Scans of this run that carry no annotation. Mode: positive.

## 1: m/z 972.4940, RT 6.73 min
218.9889	8;
237.0329	7;
521.3136	9;
741.4460	8;
759.3527	14;
787.3586	25;
805.3978	7;
919.4379	15;
937.3403	100;
955.4342	48

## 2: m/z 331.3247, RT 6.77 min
268.2651	11;
269.2684	25;
270.2716	100

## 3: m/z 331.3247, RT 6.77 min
268.2920	24;
269.2709	100;
270.2652	84

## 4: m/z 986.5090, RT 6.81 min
747.3216	5;
759.4196	12;
857.2316	8;
933.3889	7;
940.4900	5;
949.4937	17;
950.3411	14;
951.5214	69;
968.5851	11;
969.5352	100

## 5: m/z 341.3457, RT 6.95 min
84.0741	100;
85.0954	41;
114.0631	22;
115.0698	10;
268.2917	5

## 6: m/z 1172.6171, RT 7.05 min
493.3099	22;
609.3279	8;
703.3601	32;
776.4651	10;
777.5067	69;
987.5864	31;
1020.0892	8;
1061.4922	100;
1062.3074	8;
1172.6141	18

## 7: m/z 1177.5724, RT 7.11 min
1119.5073	1;
1177.5620	100

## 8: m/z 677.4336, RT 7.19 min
144.1263	7;
157.1341	4;
227.0852	17;
240.2338	100;
283.2764	7;
284.2838	8;
285.2918	28

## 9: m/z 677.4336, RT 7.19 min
240.1748	100;
283.2949	11;
284.3344	6;
285.2478	40

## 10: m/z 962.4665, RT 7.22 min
227.1531	16;
475.2238	12;
511.2009	13;
569.3542	10;
641.4334	10;
741.4716	6;
759.2733	23;
795.3837	50;
927.4507	32;
945.3810	100

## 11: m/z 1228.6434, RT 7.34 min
493.2454	59;
926.5493	22;
927.4445	41;
967.5634	45;
1025.4653	22;
1043.4442	59;
1061.6323	25;
1193.7614	35;
1210.5931	42;
1211.6117	100

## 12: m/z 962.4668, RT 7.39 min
227.0977	26;
475.2599	14;
511.2502	21;
569.3029	19;
641.2884	13;
741.3998	15;
759.3879	36;
795.3732	85;
927.4203	38;
945.3687	100

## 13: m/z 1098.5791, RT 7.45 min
419.2269	12;
569.3290	10;
609.4376	5;
703.2702	100;
853.5332	9;
946.8395	6;
987.4144	72;
988.5933	5;
1062.3441	3;
1080.5824	4

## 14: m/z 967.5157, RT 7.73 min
701.2740	3;
931.4348	100;
932.5020	52;
950.7022	5

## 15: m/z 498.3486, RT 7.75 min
104.0716	10;
105.1402	5;
184.0527	38;
185.0355	14;
186.0432	7;
478.4554	5;
479.3949	58;
480.3874	100

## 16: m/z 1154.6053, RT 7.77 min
419.2110	23;
703.3839	29;
759.3284	34;
853.4252	18;
987.5372	34;
1003.5953	22;
1025.4001	34;
1043.4637	59;
1119.5280	48;
1137.4525	100

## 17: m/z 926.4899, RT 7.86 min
285.1315	31;
419.2230	22;
475.2650	22;
741.5304	40;
745.4583	36;
757.4088	100;
873.4139	28;
891.5273	51;
908.6575	22;
909.4730	43

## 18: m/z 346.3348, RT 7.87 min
81.0580	14;
95.0825	15;
97.0663	11;
121.0831	29;
135.1054	33;
149.1152	20;
254.3164	62;
272.3200	100;
298.3469	27;
328.3182	21

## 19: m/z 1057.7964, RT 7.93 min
104.1077	58;
184.0746	82;
511.3924	15;
529.4030	100

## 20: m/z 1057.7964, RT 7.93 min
511.4367	13;
528.5797	4;
529.6932	100;
543.4099	5;
632.5069	18

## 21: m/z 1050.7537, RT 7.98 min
104.1075	70;
184.0744	100;
258.1115	4;
504.3483	9;
511.3931	7;
522.3582	56;
529.4019	56

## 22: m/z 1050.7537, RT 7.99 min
504.2698	16;
511.3625	15;
522.3211	100;
529.3669	96;
536.2960	7;
543.3753	6;
625.3972	23;
632.3960	25

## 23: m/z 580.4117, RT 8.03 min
265.2189	11;
436.4322	16;
439.4547	17;
498.4249	13;
522.4772	21;
525.2294	100;
537.3268	37;
545.5524	11;
562.4565	23;
563.5912	9

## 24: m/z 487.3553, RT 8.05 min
426.3249	9;
469.2825	84;
469.9074	100

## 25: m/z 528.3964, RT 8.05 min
184.0275	34;
509.5205	7;
510.4379	100;
511.4328	26

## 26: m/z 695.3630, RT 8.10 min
184.0895	100;
185.0863	15;
307.3664	17;
506.3840	29;
531.3305	27;
551.4207	38;
613.3593	62;
635.3856	57;
676.5657	20;
677.7409	38

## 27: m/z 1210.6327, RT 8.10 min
325.1467	26;
419.1863	25;
475.1913	23;
759.3428	27;
1025.6185	33;
1043.4991	33;
1081.5892	20;
1157.6326	62;
1175.5725	100;
1193.7373	33

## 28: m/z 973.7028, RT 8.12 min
469.3962	15;
487.3450	100;
912.7098	4

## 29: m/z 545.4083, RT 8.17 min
104.1076	21;
232.0378	9;
233.1544	16;
273.9799	11;
324.0331	10;
346.3357	100;
417.4186	9;
462.5402	10;
486.2699	38;
502.0669	10

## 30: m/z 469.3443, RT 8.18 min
141.0712	8;
155.0115	73;
239.0477	15;
254.2874	8;
272.2983	31;
315.3404	40;
346.3345	8;
413.0573	25;
426.3077	9;
469.3442	100

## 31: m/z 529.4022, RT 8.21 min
104.1076	57;
184.0745	100;
511.3919	9;
529.4028	26

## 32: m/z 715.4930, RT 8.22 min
283.2301	38;
429.3995	45;
459.3508	43;
506.4954	44;
599.5545	35;
627.4597	41;
639.2322	43;
641.4760	38;
657.6521	74;
697.5722	100

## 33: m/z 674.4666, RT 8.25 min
527.3398	16;
545.2292	100;
583.4689	17;
599.9763	13;
601.1313	90;
615.4281	9;
639.5175	23;
655.8253	9;
656.5854	15;
657.4218	40

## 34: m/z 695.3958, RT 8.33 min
243.2356	25;
433.6746	24;
435.2744	30;
531.3138	28;
635.3812	33;
638.5320	29;
639.4048	100;
649.6270	30;
665.5060	30;
677.6083	40

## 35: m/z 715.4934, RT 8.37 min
459.3359	49;
487.3187	51;
589.2988	87;
627.3600	56;
633.2170	100;
657.3538	47;
659.0602	69;
685.7153	81;
697.3087	99;
698.5052	68

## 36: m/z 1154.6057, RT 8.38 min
285.1153	9;
569.2263	14;
741.4548	11;
759.3353	15;
853.3566	21;
893.5400	14;
1003.0773	22;
1003.6915	56;
1136.7787	21;
1137.6322	100

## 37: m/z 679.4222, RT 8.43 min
184.0732	5;
292.3192	3;
310.1724	3;
576.1410	3;
661.4677	24;
662.4474	100

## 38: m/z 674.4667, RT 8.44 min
461.2892	14;
504.2541	9;
545.3326	16;
580.7056	16;
614.2889	23;
615.4937	100;
624.4742	11;
631.4691	20;
656.6085	15;
657.6575	39

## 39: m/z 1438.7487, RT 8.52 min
1304.9519	32;
1344.8029	52;
1353.4333	16;
1376.6340	8;
1383.7252	100;
1409.8275	90

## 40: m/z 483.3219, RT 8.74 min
171.1347	32;
186.0366	19;
227.1470	58;
315.2930	26;
387.0602	19;
409.2567	17;
422.2513	19;
423.3951	80;
465.6520	100;
466.4629	82

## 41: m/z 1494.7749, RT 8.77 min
757.4087	7;
835.4237	17;
1010.6074	52;
1234.5973	62;
1309.7806	17;
1436.1659	45;
1477.9434	100;
1481.9547	16

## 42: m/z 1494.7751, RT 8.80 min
949.5743	59;
1115.3479	43;
1160.8062	67;
1233.5948	21;
1336.7065	21;
1383.6949	61;
1434.1174	24;
1441.9128	70;
1458.7001	78;
1476.7533	100

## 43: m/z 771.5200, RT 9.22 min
470.3015	8;
529.2847	100;
530.3096	95;
586.3513	30;
642.4542	17;
712.8597	10;
713.5200	13;
729.3285	9;
740.3624	10;
753.2572	8

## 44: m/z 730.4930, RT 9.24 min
527.3918	13;
544.6599	13;
545.3165	29;
583.3199	40;
599.7488	7;
601.1516	100;
639.4954	10;
695.5866	6;
712.8138	8;
713.5562	44

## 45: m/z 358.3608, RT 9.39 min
144.0545	4;
145.1752	9;
176.1408	4;
266.2808	10;
297.3402	39;
298.0782	6;
301.1336	6;
339.3972	100;
340.3766	74;
341.7036	7

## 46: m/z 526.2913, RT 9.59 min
167.9806	24;
465.2376	100;
483.2487	4;
526.2907	88

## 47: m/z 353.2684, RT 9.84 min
100.8524	1;
128.9545	1;
311.8556	1;
353.2679	100

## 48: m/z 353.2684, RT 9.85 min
135.0706	24;
165.2048	21;
179.1773	20;
279.2386	54;
281.3077	34;
295.2694	31;
297.2552	25;
334.3031	23;
335.2945	100;
336.1407	31

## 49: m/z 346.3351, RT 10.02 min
81.0461	4;
95.0438	4;
99.1346	3;
110.1112	3;
111.1279	3;
121.0260	9;
135.0938	6;
136.1588	4;
272.3380	100;
328.3860	10

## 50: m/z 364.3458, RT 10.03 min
272.3331	100;
289.2534	5;
290.3122	71;
345.4123	17;
346.3853	56

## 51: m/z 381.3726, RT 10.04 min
92.8797	74;
96.0197	81;
126.9662	93;
225.0711	96;
275.8521	78;
312.2653	100;
324.0440	100

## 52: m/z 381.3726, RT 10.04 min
345.3383	7;
346.3963	18;
363.2505	26;
364.3439	100

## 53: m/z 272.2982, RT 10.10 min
121.0387	11;
135.0924	12;
149.1234	8;
253.2862	7;
254.3116	100

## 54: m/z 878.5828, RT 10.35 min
527.3809	21;
605.6248	15;
637.2819	19;
675.4374	23;
693.2267	87;
731.5341	59;
747.7716	20;
749.2761	100;
787.5549	15;
843.4573	16

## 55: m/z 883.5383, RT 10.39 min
575.4194	14;
583.4283	10;
605.3735	100;
606.4645	25;
619.6168	4;
631.5074	9;
661.5256	41;
662.4520	15

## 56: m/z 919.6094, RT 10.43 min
501.3486	65;
555.2411	100;
581.3151	51;
639.8542	50;
659.5092	60;
717.6122	55;
817.1691	55;
827.5742	53;
859.5366	58;
901.6069	72

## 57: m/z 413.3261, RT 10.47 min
129.1062	15;
265.1829	15;
270.2210	18;
301.2307	13;
331.1868	22;
337.3541	14;
345.1288	16;
371.1658	22;
395.4642	100;
396.1878	19

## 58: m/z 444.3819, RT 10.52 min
123.0836	22;
177.1367	36;
311.2810	37;
332.2317	24;
370.2870	23;
392.9956	35;
408.3939	30;
426.3998	45;
427.3844	100;
428.9738	24

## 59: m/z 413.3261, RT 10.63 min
255.0370	11;
265.0949	10;
269.2600	11;
283.3194	15;
301.1703	14;
313.1911	12;
353.2430	17;
371.4024	14;
395.2959	100;
405.4140	12

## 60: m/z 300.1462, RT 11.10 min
127.8515	1;
198.7692	1;
211.9256	1;
230.0664	1;
268.2658	3;
282.2470	1;
282.2805	1;
300.1463	100

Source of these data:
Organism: Homo sapiens
Acquired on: LTQ Orbitrap Velos
Study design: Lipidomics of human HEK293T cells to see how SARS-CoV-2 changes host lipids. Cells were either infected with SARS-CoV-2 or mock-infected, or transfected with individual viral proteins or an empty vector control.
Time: 48 h
Material: cells
Treatment: viral protein E plasmid
Strain: HEK293T
Project: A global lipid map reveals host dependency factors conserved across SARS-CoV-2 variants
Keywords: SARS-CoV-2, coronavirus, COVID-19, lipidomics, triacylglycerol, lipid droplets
